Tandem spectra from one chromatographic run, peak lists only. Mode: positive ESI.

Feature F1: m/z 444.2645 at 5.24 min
138.096 (100), 251.179 (45), 122.064 (20), 140.111 (18), 207.153 (16), 124.080 (12), 139.099 (9), 252.182 (9), 279.174 (9), 235.148 (6), 94.070 (4), 253.194 (4), 400.227 (3)

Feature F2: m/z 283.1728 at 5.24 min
224.128 (100), 215.125 (52), 233.135 (46), 206.118 (37), 147.120 (19), 200.116 (19), 123.048 (19), 242.139 (19), 145.105 (15), 187.094 (15), 218.129 (14), 81.076 (14), 85.071 (14), 107.091 (12)

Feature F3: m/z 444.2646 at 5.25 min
138.096 (100), 251.178 (41), 140.111 (20), 122.065 (19), 207.153 (13), 124.080 (11), 139.099 (10), 279.175 (8), 252.183 (6), 235.148 (5), 253.194 (4), 120.085 (3), 94.071 (3)

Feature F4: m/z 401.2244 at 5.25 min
222.189 (100), 280.176 (57), 308.169 (41), 262.182 (17), 223.192 (15), 246.190 (13), 239.148 (12), 281.178 (9), 363.303 (9), 145.066 (9), 155.146 (8), 116.021 (8), 263.191 (8), 309.173 (7)

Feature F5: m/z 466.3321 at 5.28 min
305.215 (100), 123.048 (94), 85.034 (58), 306.216 (24), 407.245 (22), 277.219 (21), 144.105 (18), 251.183 (8), 163.080 (8), 287.204 (8), 124.052 (7), 408.249 (7), 269.195 (7), 337.222 (7)

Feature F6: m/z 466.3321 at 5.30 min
123.048 (100), 305.214 (89), 85.033 (53), 277.219 (26), 306.217 (24), 407.246 (19), 144.107 (17), 124.052 (12), 337.226 (11), 278.224 (7), 149.062 (7), 319.214 (6), 163.081 (6), 287.206 (6)

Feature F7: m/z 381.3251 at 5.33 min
363.303 (100), 346.276 (96), 151.079 (69), 163.080 (63), 275.203 (42), 292.229 (34), 347.278 (26), 135.085 (22), 364.306 (20), 257.193 (19), 247.210 (16), 175.117 (15), 149.101 (13), 165.094 (13)

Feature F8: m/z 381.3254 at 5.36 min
363.304 (100), 346.277 (96), 151.080 (58), 163.079 (55), 275.204 (40), 292.230 (31), 135.085 (20), 364.307 (19), 257.193 (18), 347.280 (18), 175.116 (17), 247.208 (14), 147.085 (14), 177.095 (10)

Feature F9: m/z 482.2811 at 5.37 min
335.192 (100), 353.203 (74), 176.111 (74), 289.194 (63), 188.147 (29), 158.100 (23), 317.184 (20), 290.197 (16), 245.170 (15), 336.195 (15), 86.102 (15), 160.079 (13), 354.206 (12), 169.138 (12)

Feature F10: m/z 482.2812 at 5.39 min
335.192 (100), 353.202 (90), 317.183 (23), 241.157 (19), 176.111 (17), 289.194 (17), 336.195 (15), 354.206 (13), 128.077 (7), 158.099 (7), 188.149 (6), 169.175 (5), 418.299 (4), 318.187 (3)

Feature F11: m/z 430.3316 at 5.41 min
85.034 (100), 287.225 (53), 325.240 (29), 144.107 (25), 223.210 (20), 413.309 (19), 205.200 (17), 353.238 (14), 109.105 (13), 121.106 (13), 145.105 (12), 395.295 (10), 135.120 (10), 288.228 (10)

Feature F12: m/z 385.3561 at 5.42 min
350.308 (100), 367.335 (62), 351.311 (23), 367.300 (14), 368.337 (14), 332.295 (8), 72.087 (8), 107.091 (7), 121.107 (7), 95.089 (7), 135.121 (6), 133.106 (6), 157.106 (6), 233.231 (6)

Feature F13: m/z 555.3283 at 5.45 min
333.209 (100), 85.034 (96), 130.090 (65), 144.106 (55), 189.168 (38), 274.114 (31), 183.069 (27), 122.032 (27), 164.041 (27), 334.212 (25), 133.106 (24), 203.184 (24), 378.266 (21), 231.177 (20)

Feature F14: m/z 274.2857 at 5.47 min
256.267 (100), 88.081 (57), 106.091 (51), 70.071 (20), 102.096 (18), 257.272 (10), 230.250 (9), 212.242 (7), 107.093 (6), 149.099 (6), 71.091 (5), 133.107 (4)

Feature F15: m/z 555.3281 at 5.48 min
85.034 (100), 333.209 (91), 130.091 (80), 455.315 (79), 131.074 (65), 144.106 (53), 189.168 (41), 456.319 (38), 203.181 (34), 274.114 (34), 454.307 (33), 164.042 (33), 119.088 (33), 334.210 (31)

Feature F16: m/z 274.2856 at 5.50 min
256.267 (100), 214.037 (62), 88.082 (44), 106.090 (38), 159.030 (31), 149.100 (20), 230.251 (17), 81.075 (17), 102.095 (15), 257.270 (12), 256.085 (11), 186.038 (10), 93.074 (10), 70.072 (10)

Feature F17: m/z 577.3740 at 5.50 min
505.336 (100), 506.339 (25), 507.342 (5)

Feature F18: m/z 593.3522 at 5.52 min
180.106 (100), 303.173 (61), 343.167 (15), 468.250 (12), 304.176 (12), 181.109 (11), 344.174 (11), 124.080 (7), 469.253 (4)

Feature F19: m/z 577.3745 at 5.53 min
505.335 (100), 506.339 (27), 507.338 (5)

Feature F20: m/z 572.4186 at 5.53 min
131.075 (100), 505.335 (55), 103.080 (14), 189.116 (9), 117.095 (7), 132.077 (7), 489.291 (5), 471.281 (5), 175.135 (4), 247.158 (3)

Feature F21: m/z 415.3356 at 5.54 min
397.311 (100), 213.166 (39), 255.214 (24), 159.121 (23), 398.314 (23), 227.186 (22), 145.105 (21), 171.120 (19), 216.108 (19), 147.120 (16), 133.105 (15), 199.148 (13), 85.035 (13), 170.106 (13)

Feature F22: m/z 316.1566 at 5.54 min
180.106 (100), 240.058 (53), 222.047 (23), 258.067 (23), 196.067 (16), 224.063 (14), 166.089 (11), 124.081 (11), 149.101 (9), 204.035 (8), 214.077 (7), 121.096 (7), 120.086 (7), 181.109 (7)

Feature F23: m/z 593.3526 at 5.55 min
180.106 (100), 303.173 (46), 181.109 (11), 304.176 (8), 343.168 (8), 124.080 (6), 344.173 (6), 468.251 (6), 470.266 (4)

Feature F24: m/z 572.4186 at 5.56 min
131.074 (100), 505.336 (61), 103.080 (20), 132.077 (8), 117.095 (6), 189.117 (5), 247.156 (4), 175.136 (4), 471.279 (4), 489.293 (3), 180.104 (3)

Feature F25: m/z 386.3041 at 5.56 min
95.091 (100), 109.106 (93), 183.178 (73), 165.167 (46), 144.106 (33), 81.076 (22), 123.122 (19), 110.110 (13), 85.034 (12), 83.091 (12), 145.055 (11), 96.093 (10), 327.218 (10), 97.105 (9)

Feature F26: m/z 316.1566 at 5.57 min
180.105 (100), 240.056 (29), 222.047 (23), 242.072 (23), 258.067 (22), 224.064 (16), 138.095 (10), 206.051 (7), 120.084 (7), 181.108 (7), 204.036 (6), 241.058 (6), 121.094 (6), 178.058 (5)

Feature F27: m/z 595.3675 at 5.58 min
180.106 (100), 303.173 (42), 181.109 (12), 304.177 (8), 470.267 (5), 124.080 (5), 343.168 (5), 468.251 (4), 344.174 (3)

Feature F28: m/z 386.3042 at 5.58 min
95.091 (100), 183.179 (87), 109.106 (78), 165.168 (42), 123.123 (41), 229.112 (37), 144.105 (29), 81.075 (24), 230.119 (18), 231.125 (18), 67.061 (14), 184.180 (14), 369.246 (12), 83.092 (12)

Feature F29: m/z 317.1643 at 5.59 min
180.106 (100), 240.057 (36), 242.073 (16), 222.048 (13), 224.063 (13), 258.069 (11), 181.110 (11), 138.096 (9), 124.080 (9), 121.093 (6), 206.053 (6), 204.036 (5), 120.084 (5), 196.068 (4)

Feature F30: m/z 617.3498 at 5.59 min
313.155 (100), 325.155 (54), 202.088 (51), 615.315 (30), 314.158 (16), 315.171 (16), 326.158 (10), 490.232 (7), 180.105 (6), 327.171 (6), 146.062 (6), 203.091 (4), 281.166 (4), 367.165 (4)

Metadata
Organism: Mus musculus
Mass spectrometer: impact
Run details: health: Chagas disease (infected); time: day 90 post-infection; infection phase: post; extract: 50% methanol; method: LC-MS C18 positive ESI, maXis Impact; material: feces; latitude and longitude as deposited: 32.84 N, 117.26 W; treatment: Trypanosoma cruzi infection (CL+Luc)
MassIVE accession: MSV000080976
